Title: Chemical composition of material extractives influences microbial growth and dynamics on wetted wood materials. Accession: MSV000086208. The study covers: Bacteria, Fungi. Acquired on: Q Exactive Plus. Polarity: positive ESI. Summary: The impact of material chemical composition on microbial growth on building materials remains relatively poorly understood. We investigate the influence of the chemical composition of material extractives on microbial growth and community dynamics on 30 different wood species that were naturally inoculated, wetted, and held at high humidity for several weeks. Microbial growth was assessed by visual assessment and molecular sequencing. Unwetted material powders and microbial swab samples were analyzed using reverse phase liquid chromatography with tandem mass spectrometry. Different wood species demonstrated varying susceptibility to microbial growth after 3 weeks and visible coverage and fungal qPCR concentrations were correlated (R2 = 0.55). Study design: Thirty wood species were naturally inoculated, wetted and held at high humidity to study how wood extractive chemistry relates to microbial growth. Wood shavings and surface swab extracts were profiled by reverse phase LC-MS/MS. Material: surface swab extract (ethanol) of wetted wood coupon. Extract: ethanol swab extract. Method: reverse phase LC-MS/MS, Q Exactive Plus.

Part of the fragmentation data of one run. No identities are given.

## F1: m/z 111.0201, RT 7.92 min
56.9650|78
61.0075|71
69.0699|19
70.0126|100
72.9370|20
78.9989|46
79.0177|30
79.9964|18
88.0041|60
89.0018|32

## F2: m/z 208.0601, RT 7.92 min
69.0335|13
81.0332|1
100.0393|3
110.0236|11
126.0185|7
137.0593|1
144.0288|2
152.0703|2
162.0548|1
208.0602|100

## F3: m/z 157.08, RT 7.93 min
56.9649|18
69.0698|13
74.9374|27
78.9970|13
97.0646|11
106.9919|17
111.9682|8
115.9640|100
139.1115|12
157.0836|57

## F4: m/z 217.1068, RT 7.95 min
69.0697|6
83.0490|22
101.0597|9
111.0439|52
111.1165|5
155.0701|100
156.0735|5
173.0806|80
199.0959|7
217.1064|54

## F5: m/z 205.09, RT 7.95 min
57.0701|13
96.9609|20
128.9507|23
135.9453|12
145.0646|68
145.9295|51
146.0678|16
149.0232|100
153.0256|13
163.9400|50

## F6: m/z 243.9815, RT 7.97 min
117.0696|9
130.9668|5
145.0644|51
164.0379|49
173.0433|100
182.0490|73
184.8832|5
191.0531|6
201.0221|33
219.0340|20

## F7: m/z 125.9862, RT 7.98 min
56.9649|9
67.9347|14
79.0539|33
81.0697|66
83.0490|11
84.9596|100
85.9452|11
109.0645|16
109.1012|26
111.0202|13

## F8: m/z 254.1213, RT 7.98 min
117.0698|24
145.0646|30
195.9120|17
208.0600|97
209.0643|26
213.9222|28
226.0064|6
227.0043|100
227.0267|5
250.1075|4

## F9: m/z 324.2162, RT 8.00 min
117.0695|8
145.0643|100
146.0674|6
149.0228|11
215.9868|7
235.0014|6
243.9808|6
247.9631|64
262.9878|8
291.9536|31

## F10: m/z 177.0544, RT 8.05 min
55.9346|6
75.0260|5
96.9608|21
114.9715|6
117.9346|10
118.0316|5
128.9506|20
135.9453|7
149.0231|100
150.0265|6

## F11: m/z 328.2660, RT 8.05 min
75.0261|58
84.9595|16
98.9841|100
117.0729|4
210.2339|3
227.0333|6
247.0274|12
313.2399|3

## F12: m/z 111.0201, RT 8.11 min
56.9650|78
61.0074|77
70.0125|100
72.9368|19
77.9988|23
78.9988|59
79.0177|32
87.0038|20
88.0041|70
89.0017|27

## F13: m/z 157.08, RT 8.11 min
56.9651|19
69.0700|13
74.9375|25
78.9969|11
93.0698|6
97.0646|8
106.9917|17
111.9679|8
115.9639|100
157.0834|69

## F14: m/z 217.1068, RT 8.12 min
55.0543|6
69.0699|7
83.0491|24
101.0597|9
111.0440|51
155.0701|100
156.0737|5
173.0807|79
199.0964|9
217.1066|54

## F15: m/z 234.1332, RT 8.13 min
83.0490|3
101.0594|6
111.0438|23
155.0703|36
173.0807|50
189.0210|7
199.0966|7
217.1067|100
218.1106|6

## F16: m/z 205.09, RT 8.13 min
55.9347|12
57.0701|12
96.9608|23
128.9506|25
135.9451|13
145.0646|51
145.9296|72
146.0680|12
149.0231|100
163.9400|51

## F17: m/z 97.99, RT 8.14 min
55.0543|11
56.9650|90
71.0489|6
71.9403|7
72.9371|100
77.9986|47
79.0539|13
81.0697|48
87.0039|42
90.9474|36

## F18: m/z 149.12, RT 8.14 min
59.0493|53
73.0647|100
89.9398|13
96.0330|8
104.0083|8
105.0327|10
121.0283|39
122.0190|9
130.9663|16
132.0035|22

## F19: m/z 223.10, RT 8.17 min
69.0335|8
97.9687|5
113.9637|8
126.0184|9
137.9641|4
141.9584|12
149.0231|100
150.0266|6
177.0544|15
179.0336|5

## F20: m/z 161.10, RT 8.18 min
74.0421|16
75.0260|66
84.9596|62
92.0524|51
113.9640|17
115.0389|13
117.0701|11
118.0317|100
133.0645|40
136.0421|22

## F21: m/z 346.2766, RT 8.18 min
75.0259|100
89.0418|4
93.0367|4
117.0727|14
230.2126|4
242.2286|8
286.2190|58
287.2219|4
304.2296|22

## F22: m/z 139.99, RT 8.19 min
56.9650|66
57.9349|8
67.9348|7
81.0696|13
95.0854|32
98.9611|100
98.9840|7
108.9615|26
116.9718|42
126.9727|30

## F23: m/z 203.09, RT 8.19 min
84.9595|8
89.9397|31
96.9608|23
99.9688|22
115.0389|9
128.9504|18
131.9502|34
143.9586|9
145.0646|100
157.0494|29

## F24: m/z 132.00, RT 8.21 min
72.9370|48
73.0646|15
75.0259|11
78.9988|38
79.9965|18
88.0040|49
89.0017|26
113.9634|39
115.9639|100
117.9593|44

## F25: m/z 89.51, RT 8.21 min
56.9650|100
61.0285|45
72.0443|60
72.0807|49

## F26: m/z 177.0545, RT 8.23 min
55.9346|6
75.0260|5
96.9608|26
114.9714|8
117.9346|12
118.0319|8
128.9505|23
135.9451|8
149.0231|100
150.0266|6

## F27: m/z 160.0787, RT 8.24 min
72.9370|13
74.0420|12
75.0260|68
92.0525|53
97.9686|12
113.9636|66
118.0318|100
133.0647|18
136.0424|19
141.9586|8

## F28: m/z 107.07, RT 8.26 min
56.9648|16
79.0539|74
85.0068|13
91.0539|100
105.0694|58

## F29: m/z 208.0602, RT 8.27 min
59.0493|4
69.0334|12
73.0647|5
84.9595|56
100.0391|3
110.0234|10
125.9859|12
126.0183|5
144.0290|3
208.0599|100

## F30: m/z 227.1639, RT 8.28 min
55.9347|16
73.9449|15
96.9609|31
105.9345|19
109.1011|27
128.9508|32
135.9451|24
145.9296|99
163.9401|100
186.9561|14

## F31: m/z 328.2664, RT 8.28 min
60.9315|4
68.0457|3
75.0260|55
98.9840|100
218.8919|5
280.7422|5
310.7563|4

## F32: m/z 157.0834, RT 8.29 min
56.9650|22
69.0697|10
74.9375|28
78.9967|10
93.0695|8
97.0645|8
106.9915|14
111.9681|8
115.9639|100
157.0833|77

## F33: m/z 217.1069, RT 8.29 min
55.0543|5
69.0698|10
83.0491|24
101.0596|11
111.0439|54
155.0701|100
156.0732|7
173.0807|90
199.0959|7
217.1065|65

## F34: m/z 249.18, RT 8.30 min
114.0913|4
118.0776|26
150.0671|3
159.0806|4
160.1240|7
161.0958|100
162.0993|5
176.1191|12
187.0750|4
208.9441|5

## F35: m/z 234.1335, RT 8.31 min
83.0490|7
100.1118|7
101.0595|6
111.0439|26
155.0701|39
173.0807|50
189.0209|6
199.0967|7
217.1067|100
218.1105|8

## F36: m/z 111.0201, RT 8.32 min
56.9650|88
61.0074|88
70.0125|100
72.9371|25
77.9987|21
78.9988|53
79.0177|45
79.9964|21
88.0040|90
89.0018|31

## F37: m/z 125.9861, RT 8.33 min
56.9649|7
67.0541|7
67.9348|7
79.0540|25
81.0697|39
84.9372|9
84.9595|100
85.9451|8
109.0646|7
109.1009|29

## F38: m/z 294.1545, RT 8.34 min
115.0388|32
129.0179|21
157.0493|100

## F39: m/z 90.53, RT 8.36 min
56.9650|100
61.0074|6
65.0386|11
70.0125|12
72.0443|4
72.0809|19

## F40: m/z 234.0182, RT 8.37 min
83.0489|10
100.1118|4
111.0439|22
155.0700|44
173.0807|59
175.9767|3
189.0212|7
199.0970|10
217.1067|100
218.1109|8

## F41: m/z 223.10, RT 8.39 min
69.0335|3
97.9687|5
113.9635|8
126.0185|4
137.9640|4
141.9584|11
149.0231|100
150.0266|4
177.0544|13
182.9615|3

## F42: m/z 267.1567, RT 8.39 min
98.9838|9
166.8017|2
177.0910|6
187.0758|2
195.1013|7
213.1102|2
222.0757|9
249.1117|16
249.1454|2
267.1562|100

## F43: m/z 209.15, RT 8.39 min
59.0491|16
69.0334|17
84.9596|100
99.0803|4
110.0236|11
123.0800|10
125.9863|25
126.0177|4
151.1118|14
209.1537|12

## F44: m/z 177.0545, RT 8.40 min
55.9346|6
70.9577|5
89.9398|5
96.9608|26
114.9714|7
117.9347|13
128.9506|26
135.9452|8
149.0231|100
150.0265|7

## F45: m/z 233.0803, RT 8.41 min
111.0438|12
115.9551|4
129.9711|3
145.9661|4
155.0703|26
173.0804|34
194.9405|13
199.0965|4
217.1066|72
233.0803|100

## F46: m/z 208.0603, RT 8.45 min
59.0493|8
69.0334|11
73.0647|12
84.9595|100
100.0388|4
110.0235|11
125.9859|22
126.0185|6
144.0287|4
208.0600|99

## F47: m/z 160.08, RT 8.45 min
72.9370|9
74.0420|12
75.0261|74
92.0526|52
97.9688|18
113.9637|66
117.9596|10
118.0318|100
133.0648|19
136.0423|14

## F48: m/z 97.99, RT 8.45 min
56.0496|16
56.9651|91
71.0490|9
71.9400|13
72.9371|100
77.9986|39
79.0538|41
81.0698|79
87.0037|55
90.9474|34

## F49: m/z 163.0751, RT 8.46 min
55.0543|4
57.0701|6
84.9595|7
89.0595|11
105.0333|21
117.0697|11
121.0647|4
145.0645|100
146.0681|8
163.0747|12

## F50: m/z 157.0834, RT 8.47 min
56.9649|24
69.0697|10
74.9374|22
78.9969|15
93.0697|8
97.0645|8
106.9917|17
115.9639|100
139.1114|9
157.0833|85

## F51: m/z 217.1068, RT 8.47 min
69.0699|7
83.0490|23
89.0593|6
101.0594|10
111.0438|47
155.0700|100
173.0806|81
174.0841|6
199.0960|7
217.1064|59

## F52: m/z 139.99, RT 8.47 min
56.9650|80
67.0541|15
67.9348|20
81.0697|16
93.0697|15
95.0854|32
98.9612|100
108.9612|28
116.9718|30
126.9715|35

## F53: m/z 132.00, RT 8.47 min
72.9371|43
73.0648|11
75.0261|13
78.9989|40
79.9966|21
88.0041|43
89.0020|23
113.9637|33
115.9640|100
117.9595|49

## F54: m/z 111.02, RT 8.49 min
56.9650|75
61.0074|80
69.0699|15
70.0125|100
72.9371|22
77.9987|20
78.9989|49
79.0178|33
88.0041|58
89.0018|21

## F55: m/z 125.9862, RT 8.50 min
55.0542|7
67.9348|9
79.0539|25
81.0697|57
83.0488|9
84.9595|100
85.9455|8
108.9615|9
109.0648|11
109.1009|23

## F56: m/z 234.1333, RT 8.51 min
83.0490|7
100.1120|8
101.0596|13
111.0438|19
145.9652|3
155.0699|44
173.0805|61
189.0210|7
199.0952|6
217.1067|100

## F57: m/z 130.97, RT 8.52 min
72.9370|26
73.0648|13
75.0260|21
77.9987|10
78.9988|30
88.0041|41
89.0596|8
113.9635|100
115.9639|86
127.9795|7

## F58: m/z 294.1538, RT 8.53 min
115.0390|23
129.0183|20
157.0494|100
158.0525|4

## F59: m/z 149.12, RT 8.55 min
59.0493|52
73.0647|100
89.9398|8
96.0329|9
104.0084|10
105.0325|8
121.0283|47
122.0191|9
130.9661|16
132.0033|23

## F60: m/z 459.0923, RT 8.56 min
72.0431|7
86.8886|8
181.0478|7
313.0716|13
341.0643|100
342.3813|10
343.0493|21
423.0787|9

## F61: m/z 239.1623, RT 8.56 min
59.0492|27
60.0241|4
91.0541|9
103.0750|5
105.0334|100
139.9629|6
163.0751|71

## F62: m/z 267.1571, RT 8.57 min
98.9842|47
99.0441|9
111.0808|10
113.9636|8
131.9748|7
177.0918|30
178.0936|8
184.8845|9
195.1015|48
267.1557|100

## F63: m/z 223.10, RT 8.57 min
97.9687|5
113.9636|8
137.9643|3
141.9585|12
149.0232|100
150.0265|5
177.0544|13
182.9613|3

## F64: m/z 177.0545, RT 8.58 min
55.9346|5
96.9608|18
107.9503|4
114.9714|6
117.9346|8
118.0317|3
128.9505|16
135.9453|5
149.0231|100
150.0266|6

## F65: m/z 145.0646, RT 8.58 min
62.9290|9
81.0699|3
84.9596|18
100.0755|10
103.9554|40
104.0085|56
117.0699|17
121.9661|15
122.0191|49
145.0646|100

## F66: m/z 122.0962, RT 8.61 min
56.9650|36
61.0075|86
70.0126|100
77.0203|6
79.0178|37
86.0256|6
122.0964|11

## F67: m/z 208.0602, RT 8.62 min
59.0493|6
69.0334|5
73.0647|10
84.9596|100
110.0234|4
125.9861|23
208.0602|37

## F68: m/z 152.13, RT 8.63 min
73.0647|100
78.9988|6
88.0041|5
89.0596|56
93.0697|5
107.0854|6
111.9681|11
115.9640|9
117.0908|18
135.1013|40

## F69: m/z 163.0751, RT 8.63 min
55.0543|8
57.0701|11
84.9596|10
89.0596|17
105.0334|32
117.0698|11
121.0645|6
145.0647|100
146.0685|10
163.0752|22

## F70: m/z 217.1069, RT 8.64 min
55.0543|4
69.0697|7
83.0491|25
89.0594|5
101.0595|11
111.0440|54
155.0701|100
173.0807|82
199.0963|6
217.1065|58

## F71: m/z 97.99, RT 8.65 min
54.0688|8
56.0495|12
56.9650|85
71.0490|11
72.9370|100
77.9986|35
79.0538|13
81.0696|50
87.0038|38
90.9474|14

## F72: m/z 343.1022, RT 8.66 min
61.9747|6
75.0260|8
75.9473|7
81.0335|6
105.0335|12
163.0755|16
181.0494|100
235.0656|9
301.1411|28
327.0775|8

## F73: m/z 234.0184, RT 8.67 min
83.0488|7
100.1118|4
101.0594|21
111.0438|25
155.0700|41
173.0805|64
189.0205|7
199.0968|9
217.1066|100

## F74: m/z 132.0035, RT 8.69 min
72.9371|38
73.0648|12
75.0261|15
78.9989|38
79.9966|23
88.0041|54
89.0018|32
113.9636|30
115.9640|100
117.9594|53

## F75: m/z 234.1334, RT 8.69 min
83.0490|8
100.1119|8
101.0596|21
111.0438|26
155.0701|40
173.0807|70
189.0207|10
199.0964|9
217.1066|100
218.1099|8

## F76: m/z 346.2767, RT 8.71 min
75.0260|100
93.0362|5
117.0728|17
222.0759|4
230.2100|3
286.2191|70
287.2214|10
304.2301|26

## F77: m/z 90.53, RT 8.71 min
56.9650|100
61.0075|5
65.0385|8
72.0807|24

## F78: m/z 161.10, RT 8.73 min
74.0416|8
75.0259|61
84.9595|100
92.0523|45
101.0595|8
113.9636|22
117.0697|19
118.0317|72
119.9567|7
133.0645|83

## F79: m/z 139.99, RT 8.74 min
56.9650|100
67.0540|7
67.9348|9
81.0696|10
95.0854|48
98.9612|83
98.9840|19
108.9612|26
116.9715|31
126.9711|23

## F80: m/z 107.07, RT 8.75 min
55.9942|12
79.0540|76
91.0539|100
93.0566|18
95.9360|14
105.0701|21

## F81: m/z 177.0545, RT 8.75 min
55.9346|6
89.9397|4
96.9609|20
107.9502|4
114.9713|6
117.9346|10
128.9505|22
135.9452|7
149.0232|100
150.0266|6

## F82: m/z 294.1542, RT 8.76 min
111.0078|3
115.0389|21
129.0182|23
157.0494|100
220.1873|3

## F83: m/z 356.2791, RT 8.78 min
118.0775|22
160.1244|7
161.0958|100
162.0996|6
176.1195|35
177.0907|42
249.1845|80
250.1878|10

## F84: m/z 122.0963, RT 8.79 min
56.9650|38
61.0074|87
70.0125|100
77.0202|7
79.0177|33
86.0254|5
122.0963|11

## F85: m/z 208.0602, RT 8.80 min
59.0493|6
73.0647|10
84.9595|100
125.9860|22
208.0601|25

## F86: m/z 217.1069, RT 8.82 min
69.0700|7
83.0490|24
101.0595|14
111.0439|55
129.0543|4
155.0699|100
156.0728|7
173.0805|86
199.0961|7
217.1062|59

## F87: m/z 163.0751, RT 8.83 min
55.0544|8
57.0701|18
82.0138|5
84.9596|11
89.0596|24
105.0334|51
117.0700|10
145.0647|100
146.0676|8
163.0750|31

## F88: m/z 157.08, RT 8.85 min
56.9650|32
69.0697|13
74.9374|27
78.9970|16
97.0647|12
102.0912|5
106.9919|11
115.9639|100
139.1117|9
157.0835|89

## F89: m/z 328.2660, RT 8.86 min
75.0260|63
98.9839|100
117.0695|33
137.0590|5
145.0647|71
153.0180|37
174.9682|5
191.0421|6
266.9588|10
268.9578|6

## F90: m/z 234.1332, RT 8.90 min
83.0490|3
100.1119|7
101.0597|8
111.0438|24
155.0698|44
173.0805|55
189.0213|6
199.0962|10
217.1065|100
218.1109|9

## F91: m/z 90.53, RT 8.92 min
50.9321|3
56.9650|100
61.0073|5
62.0202|3
65.0385|19
70.0124|17
72.0805|22
79.0178|4

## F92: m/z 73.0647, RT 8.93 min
55.0546|14
56.0497|11
57.5141|9
60.5963|10
65.5683|10
68.8298|11
69.4672|11
73.0648|100

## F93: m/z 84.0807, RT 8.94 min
67.0541|45
68.0296|47
84.0806|100

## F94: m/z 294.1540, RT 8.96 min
111.0076|4
115.0388|20
129.0177|22
157.0493|100
158.0529|3

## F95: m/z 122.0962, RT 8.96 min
56.9650|36
61.0074|86
70.0125|100
77.0202|5
79.0177|35
86.0254|5
122.0962|10

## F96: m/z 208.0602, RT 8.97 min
59.0493|7
73.0646|11
84.9596|100
125.9862|18
208.0600|18

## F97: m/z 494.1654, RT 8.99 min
97.0283|5
127.0388|7
145.0646|8
153.0180|100
171.0286|15
279.1376|6
297.0602|10
315.0697|4

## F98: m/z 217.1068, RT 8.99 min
69.0696|5
83.0489|20
101.0593|10
111.0438|50
128.9502|5
155.0699|100
156.0725|4
173.0805|75
199.0957|8
217.1061|58

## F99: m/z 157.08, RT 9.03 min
56.9650|30
69.0697|9
74.9375|23
78.9967|9
93.0697|10
97.9532|8
106.9917|14
115.9639|89
139.1111|4
157.0833|100

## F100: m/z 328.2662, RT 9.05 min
75.0260|53
93.0366|3
98.9841|100
131.0697|4
135.1042|3
145.0645|5
153.0186|3
237.0914|13
